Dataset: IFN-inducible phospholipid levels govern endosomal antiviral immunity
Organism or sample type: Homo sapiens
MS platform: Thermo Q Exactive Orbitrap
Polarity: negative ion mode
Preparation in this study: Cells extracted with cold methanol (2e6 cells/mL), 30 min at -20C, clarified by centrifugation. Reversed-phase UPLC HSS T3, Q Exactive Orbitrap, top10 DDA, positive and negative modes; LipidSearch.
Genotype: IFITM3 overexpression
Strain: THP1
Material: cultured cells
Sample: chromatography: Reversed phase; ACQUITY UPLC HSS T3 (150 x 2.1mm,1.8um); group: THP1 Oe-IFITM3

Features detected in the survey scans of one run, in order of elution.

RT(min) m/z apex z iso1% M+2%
15.30 507.1489 1.3e4 - - -
15.33 222.9563 8.8e4 - - -
15.33 161.8854 6.7e4 - - -
15.33 291.0091 6.3e4 - - -
15.33 209.0047 5.3e4 - - -
15.33 155.8867 4.5e4 - - -
15.33 190.8885 4.0e4 - - -
15.33 373.0122 3.5e4 - - -
15.33 258.9019 3.4e4 - - -
15.33 157.8850 3.2e4 - - -
15.33 178.8882 2.7e4 - - -
15.33 163.8877 2.3e4 - - -
15.33 187.0975 1.9e4 - - -
15.33 176.8875 1.7e4 - - -
15.33 175.8887 1.4e4 - - -
15.35 176.9497 9.3e4 - - -
15.35 241.1454 8.4e4 - - -
15.35 200.9454 7.5e4 - - -
15.35 200.8592 6.9e4 - - -
15.35 810.5326 6.6e4 - - -
15.35 784.5176 6.3e4 1 40 -
15.35 834.5336 5.3e4 - - -
15.35 282.9497 4.7e4 - - -
15.35 170.0458 4.4e4 - - -
15.35 758.5015 4.3e4 1 43 -
15.35 732.4862 3.8e4 1 51 -
15.35 774.5321 3.0e4 - - -
15.35 172.8896 1.5e4 - - -
15.35 201.8593 1.2e4 - - -
15.37 835.5380 4.8e4 - - -
15.37 863.5695 4.7e4 1 44 -
15.37 673.4844 3.7e4 1 42 -
15.37 216.8543 3.0e4 - - -
15.37 699.4997 2.9e4 - - -
15.37 437.2694 2.4e4 - - -
15.37 862.5590 1.9e4 - - -
15.37 886.5567 1.8e4 - - -
15.37 269.1771 1.8e4 - - -
15.37 645.4532 9.1e3 - - -
15.40 176.8952 7.0e4 - - -
15.40 273.8842 3.1e4 - - -
15.40 154.9469 3.0e4 - - -
15.40 191.8838 2.9e4 - - -
15.40 172.9577 2.4e4 - - -
15.40 188.8844 2.0e4 - - -
15.40 280.9178 1.8e4 - - -
15.40 177.8951 1.2e4 - - -
15.40 387.0279 1.2e4 - - -
15.40 228.0648 1.1e4 - - -
15.40 270.8900 9.1e3 - - -
15.40 295.2292 8.9e3 - - -
15.40 284.9211 8.3e3 - - -
15.42 348.8390 9.0e4 - - -
15.42 318.8498 8.7e4 - - -
15.42 347.8399 7.8e4 - - -
15.42 344.8408 7.0e4 - - -
15.42 192.9115 6.6e4 - - -
15.42 316.8490 6.4e4 - - -
15.42 315.8498 6.1e4 - - -
15.42 241.8709 6.0e4 - - -
15.42 312.8508 5.8e4 - - -
15.42 349.8401 5.6e4 - - -
15.42 346.8384 5.2e4 - - -
15.42 180.8558 4.1e4 - - -
15.42 352.8428 4.1e4 - - -
15.42 317.8501 3.4e4 - - -
15.42 314.8490 3.4e4 - - -
15.42 320.8528 3.2e4 - - -
15.42 273.8613 2.1e4 - - -
15.42 282.9189 1.8e4 - - -
15.42 351.8387 1.8e4 - - -
15.42 154.9747 1.7e4 - - -
15.42 222.8603 1.3e4 - - -
15.42 276.9206 1.1e4 - - -
15.42 278.9179 1.1e4 - - -
15.42 219.8607 9.6e3 - - -
15.42 275.8633 9.6e3 - - -
15.42 216.8618 7.9e3 - - -
15.42 217.8544 7.9e3 - - -
15.42 319.8486 7.8e3 - - -
15.42 232.9663 6.3e3 - - -
15.42 232.0622 5.8e3 - - -
15.42 537.2862 5.8e3 - - -
15.42 314.9702 4.9e3 - - -
15.44 176.8589 9.8e4 - - -
15.44 182.8615 9.6e4 - - -
15.44 179.8601 7.8e4 - - -
15.44 426.0242 7.3e4 1 11 -
15.44 182.8566 6.8e4 - - -
15.44 210.8493 6.7e4 - - -
15.44 206.8511 6.2e4 - - -
15.44 214.8519 4.8e4 - - -
15.44 194.8834 4.8e4 - - -
15.44 208.8491 4.6e4 - - -
15.44 244.8698 4.4e4 - - -
15.44 235.8727 4.2e4 1 23 -
15.44 179.8568 3.9e4 - - -
15.44 211.8511 3.6e4 - - -
15.44 192.8827 3.5e4 - - -
15.44 214.8468 3.4e4 - - -
15.44 184.8586 2.9e4 - - -
15.44 262.8199 2.9e4 - - -
15.44 181.8571 2.9e4 - - -
15.44 260.8192 2.8e4 - - -
15.44 274.8578 2.8e4 - - -
15.44 259.8201 2.7e4 - - -
15.44 191.0198 2.7e4 - - -
15.44 207.8789 2.2e4 - - -
15.44 402.9964 2.1e4 - - -
15.44 354.0628 2.1e4 - - -
15.44 193.8840 2.1e4 - - -
15.44 256.8211 1.9e4 - - -
15.44 346.0573 1.8e4 - - -
15.44 216.8490 1.7e4 - - -
15.44 261.8203 1.5e4 - - -
15.44 213.8474 1.5e4 - - -
15.44 267.8628 1.4e4 - - -
15.44 264.8219 1.4e4 - - -
15.44 190.8832 1.4e4 - - -
15.44 205.8781 1.3e4 - - -
15.44 279.9194 1.2e4 - - -
15.44 314.9080 1.0e4 - - -
15.44 340.7976 9.6e3 - - -
15.44 294.8323 9.3e3 - - -
15.44 294.8099 9.1e3 - - -
15.44 206.8794 8.7e3 - - -
15.44 220.8996 8.5e3 - - -
15.44 203.8784 8.5e3 - - -
15.44 311.9101 7.0e3 - - -
15.44 292.8094 6.4e3 - - -
15.44 338.7969 6.0e3 - - -
15.44 276.8531 5.2e3 - - -
15.46 201.9046 9.3e4 - - -
15.46 198.9055 7.8e4 - - -
15.46 209.8502 7.0e4 - - -
15.46 206.9063 5.8e4 - - -
15.46 200.9039 5.6e4 - - -
15.46 236.8944 3.7e4 - - -
15.46 505.9907 3.3e4 - - -
15.46 233.8950 2.4e4 - - -
15.46 230.8959 2.3e4 - - -
15.46 186.8880 1.9e4 - - -
15.46 232.8943 1.5e4 - - -
15.46 238.8967 1.4e4 - - -
15.46 258.8192 1.4e4 - - -
15.46 442.0190 1.2e4 - - -
15.46 242.8610 1.1e4 - - -
15.46 482.9636 9.8e3 - - -
15.46 184.9856 9.3e3 - - -
15.46 402.0125 8.9e3 - - -
15.46 211.8465 8.7e3 - - -
15.46 207.0093 8.5e3 - - -
15.46 448.0060 6.4e3 - - -
15.46 348.9598 5.0e3 - - -
15.49 203.9048 5.4e4 - - -
15.49 164.8892 4.1e4 - - -
15.49 178.9726 4.1e4 - - -
15.49 222.8786 3.8e4 - - -
15.49 188.8881 3.7e4 - - -
15.49 187.8888 3.5e4 - - -
15.49 184.8897 3.2e4 - - -
15.49 220.8780 2.5e4 - - -
15.49 234.8935 2.5e4 - - -
15.49 219.8791 2.5e4 - - -
15.49 192.8904 2.3e4 - - -
15.49 216.8799 2.1e4 - - -
15.49 224.8807 1.8e4 - - -
15.49 196.8952 1.7e4 - - -
15.49 218.8782 1.6e4 - - -
15.49 221.8792 1.6e4 - - -
15.49 235.8951 1.5e4 - - -
15.49 386.9484 1.5e4 - - -
15.49 212.8460 1.3e4 - - -
15.49 350.9469 1.2e4 - - -
15.49 384.9481 1.2e4 - - -
15.49 194.9466 9.5e3 - - -
15.49 163.8899 7.8e3 - - -
15.49 276.8681 7.4e3 - - -
15.49 193.8796 7.1e3 - - -
15.49 344.8571 6.9e3 - - -
15.49 246.9610 6.4e3 - - -
15.51 190.8884 5.9e4 - - -
15.51 282.9589 5.1e4 - - -
15.51 189.8890 1.9e4 - - -
15.51 174.9468 1.8e4 - - -
15.51 221.0252 1.5e4 - - -
15.51 611.1473 1.5e4 - - -
15.51 446.9660 1.3e4 - - -
15.51 200.9548 1.1e4 - - -
15.51 286.9353 1.0e4 - - -
15.51 176.9358 9.7e3 - - -
15.51 380.9364 8.6e3 - - -
15.51 462.8565 6.2e3 - - -
15.51 432.9499 6.0e3 - - -
15.51 528.9691 6.0e3 - - -
15.51 484.8385 5.3e3 - - -
15.51 340.8593 5.3e3 - - -
15.51 195.8797 5.0e3 - - -
15.51 402.9181 4.9e3 - - -
15.51 309.9119 4.8e3 - - -
15.53 264.9531 5.2e4 - - -
15.53 364.9623 2.5e4 - - -
15.53 164.9567 2.0e4 - - -
15.53 260.8934 1.9e4 - - -
15.53 347.0414 1.5e4 - - -
15.53 360.9724 1.5e4 - - -
15.53 320.9149 7.8e3 - - -
15.53 1365.9793 7.1e3 - - -
15.55 342.8968 1.6e4 - - -
15.55 166.9748 9.0e3 - - -
15.55 179.0140 8.8e3 - - -
15.55 383.9492 8.8e3 - - -
15.55 385.9492 7.8e3 - - -
15.55 354.9590 7.5e3 - - -
15.55 506.9035 6.9e3 - - -
15.55 344.9017 5.7e3 - - -
15.55 380.8530 5.3e3 - - -
15.55 278.9333 4.6e3 - - -
15.56 358.8711 1.3e4 - - -
15.56 336.8890 1.2e4 - - -
15.56 440.8744 7.4e3 - - -
15.56 1380.9968 5.5e3 - - -
15.57 216.9288 1.8e4 - - -
15.57 298.9328 1.6e4 - - -
15.57 198.9180 9.0e3 - - -
15.57 339.9937 8.8e3 - - -
15.57 318.8781 8.4e3 - - -
15.57 456.8484 6.6e3 - - -
15.57 257.2133 4.7e3 - - -
15.57 262.9563 4.3e3 - - -
15.58 260.9768 1.5e4 - - -
15.58 167.0198 6.4e3 - - -
15.58 302.9042 6.2e3 - - -
15.59 311.1702 1.4e4 - - -
15.59 345.0170 5.7e3 - - -
15.59 382.9483 5.1e3 - - -
15.62 468.9475 4.7e3 - - -
15.63 268.2375 5.6e3 - - -
15.65 227.0418 1.3e4 - - -
15.65 255.2199 5.0e3 - - -
15.66 255.1611 4.5e3 - - -
15.67 424.9008 1.2e4 - - -
15.67 284.9171 4.7e3 - - -
15.68 204.9709 9.2e3 - - -
15.69 1465.9712 4.5e3 - - -
15.69 255.2476 4.3e3 - - -
15.71 150.0667 1.4e4 - - -
15.74 161.8897 4.3e3 - - -
15.75 236.1412 4.5e3 - - -
15.76 150.0667 1.5e4 - - -
15.76 169.0616 4.3e3 - - -
15.77 301.9074 4.5e3 - - -
15.79 331.0013 4.6e3 - - -
15.79 195.1140 4.4e3 - - -
15.80 255.0736 1.6e4 - - -
15.82 285.9335 7.1e3 - - -
15.83 400.8556 4.4e3 - - -
15.84 181.9471 1.2e4 - - -
15.84 166.9934 4.7e3 - - -
15.85 340.9176 5.9e3 - - -
15.86 150.0667 1.9e4 - - -
15.90 255.2199 4.8e3 - - -
15.92 287.0457 1.3e4 - - -
15.94 210.0668 5.2e3 - - -
15.94 310.9364 4.3e3 - - -
15.95 367.9367 6.2e3 - - -
15.95 270.0886 5.7e3 - - -
15.97 1380.9962 4.3e3 - - -
15.98 258.9142 7.8e3 - - -
16.00 270.0933 4.7e3 - - -
16.01 249.1505 5.0e3 - - -
16.01 469.0310 5.0e3 - - -
16.01 243.9539 6.1e3 - - -
16.04 286.9750 7.2e3 - - -
16.05 311.1702 4.6e3 - - -
16.09 274.8883 4.3e3 - - -
16.10 402.9183 4.4e3 - - -
16.10 788.5467 4.3e3 - - -
16.12 150.0668 1.8e4 - - -
16.13 271.0861 4.6e3 - - -
16.16 304.9410 6.1e3 - - -
16.19 251.1152 4.3e3 - - -
16.21 164.0826 1.6e4 - - -
16.22 150.0667 1.6e4 - - -
16.22 255.2476 4.4e3 - - -
16.25 222.1253 4.6e3 - - -
16.28 183.0663 5.7e3 - - -
16.30 150.0667 1.7e4 - - -
16.30 158.8927 1.4e4 - - -
16.31 255.2476 4.5e3 - - -
16.32 311.1703 1.5e4 - - -
16.39 150.0668 1.9e4 - - -
16.39 158.8927 1.4e4 - - -
16.44 196.1093 4.4e3 - - -
16.47 1365.9775 6.0e3 - - -
16.54 311.1701 6.2e3 - - -
16.58 164.0826 1.7e4 - - -
16.65 311.1702 5.2e3 - - -
16.66 153.1029 1.6e4 - - -
16.69 150.0667 2.1e4 - - -
16.69 255.1612 4.4e3 - - -
16.75 208.8491 4.3e3 - - -
16.77 150.0667 1.8e4 - - -
16.78 365.0331 4.5e3 - - -
16.81 255.2477 4.7e3 - - -
16.84 150.0667 1.5e4 - - -
16.84 160.9764 4.8e3 - - -
16.84 366.9950 4.4e3 - - -
